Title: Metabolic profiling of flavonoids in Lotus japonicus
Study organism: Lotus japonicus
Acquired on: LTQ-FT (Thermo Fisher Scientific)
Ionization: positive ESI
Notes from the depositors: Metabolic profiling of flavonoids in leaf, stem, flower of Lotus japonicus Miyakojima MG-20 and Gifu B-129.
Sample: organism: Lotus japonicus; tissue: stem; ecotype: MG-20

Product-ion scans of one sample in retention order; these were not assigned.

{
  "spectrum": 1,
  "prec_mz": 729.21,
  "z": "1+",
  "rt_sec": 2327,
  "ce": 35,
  "mz_values": [514.27, 528.09, 540.00, 572.00, 572.85, 573.15, 573.88, 574.09, 588.04, 637.08, 638.12, 669.04, 669.99, 697.05, 698.05],
  "intensity_values": [5, 4, 8, 31, 8, 10, 4, 4, 5, 40, 21, 47, 15, 100, 35]
}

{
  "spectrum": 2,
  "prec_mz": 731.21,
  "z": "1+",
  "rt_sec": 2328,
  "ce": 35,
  "mz_values": [514.05, 515.99, 530.04, 530.26, 539.97, 540.21, 541.10, 542.06, 543.02, 572.04, 573.04, 574.00, 574.95, 590.13, 637.00, 638.04, 639.06, 640.06, 655.07, 669.04, 670.03, 671.01, 672.01, 681.13, 697.03, 698.05, 699.10, 700.05, 713.05],
  "intensity_values": [4, 6, 7, 5, 5, 5, 5, 10, 6, 28, 21, 50, 14, 6, 29, 27, 38, 21, 4, 44, 26, 49, 24, 4, 94, 65, 100, 48, 6]
}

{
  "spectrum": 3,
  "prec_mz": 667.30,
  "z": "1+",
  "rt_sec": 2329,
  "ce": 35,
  "mz_values": [452.15, 477.97, 496.00, 510.09, 511.16, 599.11, 607.16, 617.00, 630.97, 631.17, 635.18, 636.14, 649.10],
  "intensity_values": [16, 10, 8, 77, 19, 5, 4, 6, 7, 6, 100, 30, 5]
}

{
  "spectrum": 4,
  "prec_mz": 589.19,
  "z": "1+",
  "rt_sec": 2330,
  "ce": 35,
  "mz_values": [291.04, 311.10, 323.08, 325.09, 335.09, 340.94, 347.04, 353.08, 365.01, 377.13, 401.04, 505.02, 523.00, 541.01, 559.05, 560.02],
  "intensity_values": [7, 43, 59, 6, 10, 7, 8, 9, 5, 6, 14, 11, 26, 33, 100, 8]
}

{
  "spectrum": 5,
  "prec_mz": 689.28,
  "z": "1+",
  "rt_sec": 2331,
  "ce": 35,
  "mz_values": [657.18, 658.18],
  "intensity_values": [100, 37]
}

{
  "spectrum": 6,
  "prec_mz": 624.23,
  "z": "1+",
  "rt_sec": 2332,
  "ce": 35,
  "mz_values": [311.01, 323.01, 340.95, 506.40, 506.66, 522.96, 541.03, 558.97, 560.05, 588.87, 589.71, 590.03],
  "intensity_values": [15, 9, 4, 6, 5, 11, 15, 65, 9, 100, 10, 10]
}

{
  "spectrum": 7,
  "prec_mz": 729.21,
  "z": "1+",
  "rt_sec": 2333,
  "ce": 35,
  "mz_values": [514.01, 540.05, 572.04, 572.92, 573.09, 573.97, 588.04, 589.05, 590.05, 637.08, 638.10, 669.05, 670.06, 697.07, 698.09, 710.95],
  "intensity_values": [6, 10, 40, 12, 14, 6, 7, 5, 4, 34, 13, 47, 16, 100, 42, 5]
}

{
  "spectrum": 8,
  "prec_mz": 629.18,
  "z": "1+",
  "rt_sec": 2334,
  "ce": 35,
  "mz_values": [543.05, 544.17, 567.14, 568.10, 581.03, 585.12, 586.13, 599.16, 611.03, 612.04],
  "intensity_values": [15, 5, 16, 4, 9, 100, 34, 5, 56, 15]
}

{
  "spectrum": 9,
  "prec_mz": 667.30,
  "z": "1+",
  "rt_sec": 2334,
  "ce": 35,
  "mz_values": [337.04, 452.15, 453.10, 478.05, 479.13, 495.86, 496.08, 510.00, 511.03, 599.13, 607.18, 617.18, 631.12, 635.15, 636.13, 649.10],
  "intensity_values": [4, 15, 4, 12, 4, 9, 9, 76, 22, 4, 5, 8, 9, 100, 37, 4]
}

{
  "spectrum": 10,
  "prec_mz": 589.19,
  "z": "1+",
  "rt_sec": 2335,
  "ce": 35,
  "mz_values": [228.96, 311.05, 323.09, 325.11, 335.09, 347.01, 377.01, 401.04, 419.04, 505.09, 522.97, 540.96, 559.04, 559.83, 560.07],
  "intensity_values": [5, 32, 33, 6, 8, 7, 6, 9, 5, 9, 20, 24, 100, 6, 7]
}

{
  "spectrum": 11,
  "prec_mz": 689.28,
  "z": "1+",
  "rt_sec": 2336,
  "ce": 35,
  "mz_values": [657.18, 658.15],
  "intensity_values": [100, 35]
}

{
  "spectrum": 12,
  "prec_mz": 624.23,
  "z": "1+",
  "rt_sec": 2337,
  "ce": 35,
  "mz_values": [310.97, 323.09, 506.38, 506.59, 506.84, 523.02, 541.01, 559.03, 560.07, 588.91, 589.90],
  "intensity_values": [13, 12, 5, 6, 5, 18, 17, 95, 15, 100, 18]
}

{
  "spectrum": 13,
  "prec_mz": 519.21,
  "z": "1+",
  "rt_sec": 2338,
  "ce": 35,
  "mz_values": [208.97, 215.00, 232.97, 251.04, 307.03, 325.05, 343.01, 343.95, 367.10, 426.84, 427.12, 483.09, 501.05],
  "intensity_values": [6, 5, 12, 17, 8, 61, 100, 4, 11, 6, 8, 15, 61]
}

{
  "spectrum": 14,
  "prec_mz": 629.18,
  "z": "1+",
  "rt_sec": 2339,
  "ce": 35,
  "mz_values": [543.11, 544.11, 567.06, 568.05, 581.13, 585.09, 586.05, 611.10, 612.09],
  "intensity_values": [18, 6, 11, 5, 10, 100, 34, 79, 19]
}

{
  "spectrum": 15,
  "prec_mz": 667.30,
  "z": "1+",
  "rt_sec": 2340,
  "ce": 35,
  "mz_values": [337.13, 452.11, 453.07, 477.89, 478.13, 479.10, 495.90, 510.06, 511.09, 599.17, 616.89, 617.12, 631.04, 635.15, 636.10, 648.96],
  "intensity_values": [5, 16, 5, 8, 9, 4, 10, 62, 21, 4, 6, 5, 7, 100, 25, 4]
}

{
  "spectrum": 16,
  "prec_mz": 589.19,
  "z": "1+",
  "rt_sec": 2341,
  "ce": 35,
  "mz_values": [229.05, 290.88, 291.13, 311.04, 311.96, 323.01, 325.07, 334.83, 335.04, 340.85, 347.02, 364.92, 400.95, 401.12, 416.96, 419.00, 434.99, 505.06, 523.00, 540.98, 558.99, 559.99, 571.03],
  "intensity_values": [4, 6, 6, 36, 4, 44, 8, 7, 11, 4, 7, 6, 6, 8, 4, 6, 5, 10, 26, 24, 100, 11, 4]
}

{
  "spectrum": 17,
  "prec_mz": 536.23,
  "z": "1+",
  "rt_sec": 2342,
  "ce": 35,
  "mz_values": [325.09, 342.92, 483.02, 501.09, 518.77],
  "intensity_values": [8, 31, 4, 30, 100]
}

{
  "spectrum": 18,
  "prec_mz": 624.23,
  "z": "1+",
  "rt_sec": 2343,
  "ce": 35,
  "mz_values": [311.10, 323.03, 506.43, 506.71, 523.00, 541.04, 559.05, 559.99, 588.88, 589.87],
  "intensity_values": [14, 9, 5, 5, 17, 16, 81, 17, 100, 15]
}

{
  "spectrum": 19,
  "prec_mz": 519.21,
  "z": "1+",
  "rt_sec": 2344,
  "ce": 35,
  "mz_values": [215.05, 232.97, 250.93, 269.01, 281.03, 307.05, 325.04, 342.92, 344.09, 367.11, 427.05, 465.06, 483.08, 500.04, 501.01],
  "intensity_values": [5, 7, 19, 5, 5, 6, 64, 100, 4, 8, 11, 4, 20, 4, 80]
}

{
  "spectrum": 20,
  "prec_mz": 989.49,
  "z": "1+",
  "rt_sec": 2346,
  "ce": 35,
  "mz_values": [407.15, 413.27, 425.19, 435.14, 440.92, 441.09, 441.31, 453.16, 454.12, 471.16, 472.09, 488.56, 489.01, 517.04, 583.36, 611.15, 615.17, 615.93, 628.94, 629.24, 632.46, 633.07, 646.90, 647.18, 650.81, 651.08, 773.31, 791.08, 968.78, 969.13],
  "intensity_values": [12, 6, 15, 9, 6, 6, 6, 82, 6, 100, 5, 4, 9, 5, 5, 7, 37, 4, 12, 14, 5, 33, 6, 6, 6, 5, 4, 11, 5, 9]
}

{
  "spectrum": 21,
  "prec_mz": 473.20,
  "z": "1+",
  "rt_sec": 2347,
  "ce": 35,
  "mz_values": [148.97, 166.86, 178.96, 189.03, 207.05, 225.00, 249.04, 436.83, 454.81, 455.08],
  "intensity_values": [14, 12, 12, 6, 43, 100, 4, 9, 19, 21]
}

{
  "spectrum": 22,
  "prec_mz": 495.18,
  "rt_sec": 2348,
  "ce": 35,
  "mz_values": [245.01, 270.88, 271.09, 289.00, 409.11, 410.12, 451.10, 452.05],
  "intensity_values": [8, 6, 6, 36, 18, 5, 100, 16]
}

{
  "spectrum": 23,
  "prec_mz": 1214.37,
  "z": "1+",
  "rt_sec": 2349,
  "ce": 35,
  "mz_values": [709.90, 710.14, 1016.84, 1017.79, 1018.02, 1165.96, 1166.96, 1177.85, 1178.12, 1179.04, 1193.03, 1196.00, 1197.06],
  "intensity_values": [6, 5, 11, 6, 6, 30, 23, 5, 5, 5, 5, 100, 35]
}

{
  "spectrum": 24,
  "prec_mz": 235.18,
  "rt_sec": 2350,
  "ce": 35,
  "mz_values": [85.95, 86.91],
  "intensity_values": [100, 5]
}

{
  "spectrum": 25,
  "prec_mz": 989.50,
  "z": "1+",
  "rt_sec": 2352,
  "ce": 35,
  "mz_values": [407.20, 413.13, 425.14, 425.35, 435.04, 435.29, 441.26, 453.07, 453.30, 453.93, 454.27, 471.18, 472.19, 488.93, 489.09, 489.26, 517.01, 565.16, 575.22, 583.01, 603.06, 610.86, 611.11, 615.19, 629.03, 633.10, 634.13, 646.97, 650.88, 762.89, 791.12, 968.66, 969.03],
  "intensity_values": [8, 7, 14, 9, 6, 8, 10, 66, 66, 4, 13, 100, 10, 6, 7, 7, 15, 6, 5, 6, 4, 7, 8, 35, 17, 35, 4, 7, 6, 5, 10, 11, 16]
}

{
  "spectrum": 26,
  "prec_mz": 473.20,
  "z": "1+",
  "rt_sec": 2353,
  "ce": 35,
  "mz_values": [149.00, 166.86, 178.97, 188.95, 207.05, 225.01, 436.93, 454.89],
  "intensity_values": [13, 9, 13, 6, 36, 100, 11, 16]
}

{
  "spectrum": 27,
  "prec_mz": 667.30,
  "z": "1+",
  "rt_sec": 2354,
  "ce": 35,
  "mz_values": [452.16, 453.15, 510.05, 617.09, 635.15, 636.13],
  "intensity_values": [12, 6, 12, 5, 100, 39]
}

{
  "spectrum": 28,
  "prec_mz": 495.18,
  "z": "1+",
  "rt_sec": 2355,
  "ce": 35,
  "mz_values": [226.96, 244.99, 270.95, 288.99, 409.13, 410.19, 433.14, 451.13, 452.14],
  "intensity_values": [4, 7, 8, 47, 23, 4, 4, 100, 23]
}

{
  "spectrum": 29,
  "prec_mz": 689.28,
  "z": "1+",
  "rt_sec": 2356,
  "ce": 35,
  "mz_values": [657.19, 658.17],
  "intensity_values": [100, 38]
}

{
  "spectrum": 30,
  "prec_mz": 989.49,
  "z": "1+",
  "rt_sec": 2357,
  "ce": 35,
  "mz_values": [407.24, 425.13, 425.36, 435.11, 441.19, 453.18, 470.56, 471.13, 489.00, 593.26, 603.20, 610.91, 615.11, 629.01, 632.74, 633.10, 646.77, 647.03, 650.83, 667.16, 708.38, 773.01, 773.18, 790.83, 791.13, 808.88, 826.10, 826.49, 826.91, 969.19, 969.87, 970.98],
  "intensity_values": [11, 8, 6, 7, 10, 57, 5, 100, 11, 5, 4, 5, 34, 21, 20, 41, 10, 8, 18, 5, 5, 6, 6, 13, 18, 10, 5, 11, 20, 6, 5, 4]
}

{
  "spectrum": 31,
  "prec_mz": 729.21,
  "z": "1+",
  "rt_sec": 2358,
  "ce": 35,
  "mz_values": [528.05, 540.03, 572.04, 572.97, 587.98, 590.04, 637.00, 637.79, 638.09, 669.02, 670.00, 679.00, 693.12, 697.04, 698.01, 711.10],
  "intensity_values": [4, 7, 25, 7, 9, 6, 17, 5, 6, 23, 9, 4, 6, 100, 31, 5]
}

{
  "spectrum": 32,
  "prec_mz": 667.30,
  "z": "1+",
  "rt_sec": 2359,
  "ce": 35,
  "mz_values": [452.19, 453.13, 495.97, 510.05, 617.18, 635.16, 636.15],
  "intensity_values": [11, 4, 4, 11, 6, 100, 37]
}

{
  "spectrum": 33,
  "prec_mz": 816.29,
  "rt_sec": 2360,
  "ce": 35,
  "mz_values": [242.01, 264.83, 330.07, 331.08, 343.86, 344.90, 345.95, 368.83, 369.03, 380.95, 383.09, 401.05, 417.03, 418.39, 418.75, 437.93, 438.76, 439.85, 440.85, 441.86, 461.00, 531.91, 533.87, 535.00, 535.86, 537.01, 612.74, 612.99, 619.03, 630.64, 630.94, 648.85, 649.16, 666.74, 680.69, 698.75],
  "intensity_values": [8, 51, 16, 10, 12, 19, 16, 12, 12, 9, 35, 95, 9, 27, 40, 47, 9, 100, 20, 22, 9, 10, 18, 14, 13, 9, 10, 10, 11, 9, 18, 19, 17, 10, 9, 11]
}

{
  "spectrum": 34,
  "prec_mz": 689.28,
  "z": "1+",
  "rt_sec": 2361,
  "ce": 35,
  "mz_values": [657.14, 658.14],
  "intensity_values": [100, 38]
}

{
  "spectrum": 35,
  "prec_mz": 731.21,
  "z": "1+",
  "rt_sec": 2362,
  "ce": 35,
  "mz_values": [539.99, 541.09, 542.04, 572.00, 573.02, 574.01, 574.96, 575.22, 590.09, 637.05, 638.09, 639.10, 640.15, 669.10, 670.08, 671.06, 672.02, 679.09, 692.83, 693.03, 697.12, 698.13, 699.10, 700.13, 711.11],
  "intensity_values": [6, 5, 6, 24, 11, 16, 5, 5, 7, 18, 7, 17, 7, 26, 13, 22, 9, 4, 4, 5, 100, 46, 75, 30, 7]
}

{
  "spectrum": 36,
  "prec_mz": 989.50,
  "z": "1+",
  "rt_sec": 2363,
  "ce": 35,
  "mz_values": [407.17, 407.41, 425.07, 435.10, 435.47, 441.06, 453.14, 471.14, 488.61, 488.96, 489.26, 611.13, 614.77, 615.13, 629.03, 632.37, 633.06, 646.67, 647.11, 649.06, 649.23, 650.71, 650.98, 708.91, 772.83, 773.12, 790.62, 790.98, 791.36, 808.46, 808.88, 826.33, 826.72, 827.07, 848.04, 948.24],
  "intensity_values": [6, 5, 17, 9, 6, 8, 61, 100, 7, 11, 8, 10, 13, 37, 30, 7, 48, 6, 9, 6, 6, 13, 19, 5, 7, 12, 9, 18, 7, 6, 12, 11, 24, 21, 6, 10]
}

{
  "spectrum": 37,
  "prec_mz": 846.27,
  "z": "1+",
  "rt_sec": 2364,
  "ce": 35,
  "mz_values": [297.03, 338.95, 350.97, 351.20, 363.01, 369.01, 381.07, 387.08, 393.02, 404.99, 406.07, 410.91, 428.93, 429.84, 435.09, 484.96, 490.83, 508.81, 509.06, 520.77, 526.89, 538.98, 539.17, 551.08, 556.86, 569.05, 581.06, 581.98, 598.93, 599.20, 599.94, 616.91, 705.96, 774.97, 823.33, 829.01],
  "intensity_values": [38, 50, 41, 38, 40, 100, 58, 86, 52, 60, 23, 58, 35, 22, 40, 35, 24, 27, 46, 22, 36, 26, 26, 25, 22, 66, 89, 22, 74, 73, 26, 29, 27, 69, 22, 23]
}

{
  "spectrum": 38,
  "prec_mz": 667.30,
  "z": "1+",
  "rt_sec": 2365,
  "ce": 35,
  "mz_values": [452.17, 496.01, 510.04, 617.18, 635.13, 636.14],
  "intensity_values": [11, 5, 12, 4, 100, 35]
}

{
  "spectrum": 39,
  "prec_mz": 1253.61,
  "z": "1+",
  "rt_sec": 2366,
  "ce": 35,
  "mz_values": [421.10, 421.31, 439.19, 457.15, 579.12, 579.45, 597.17, 606.65, 607.04, 615.10, 620.84, 621.11, 632.96, 650.89, 764.87, 768.55, 768.98, 782.72, 782.92, 783.20, 796.94, 812.82, 813.12, 915.04, 926.59, 1107.01, 1107.75, 1108.11],
  "intensity_values": [15, 18, 26, 40, 9, 5, 21, 5, 5, 56, 9, 8, 26, 12, 5, 5, 8, 6, 7, 5, 4, 8, 5, 5, 5, 100, 4, 6]
}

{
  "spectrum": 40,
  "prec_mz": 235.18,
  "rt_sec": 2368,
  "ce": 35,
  "mz_values": [85.94, 86.94],
  "intensity_values": [100, 7]
}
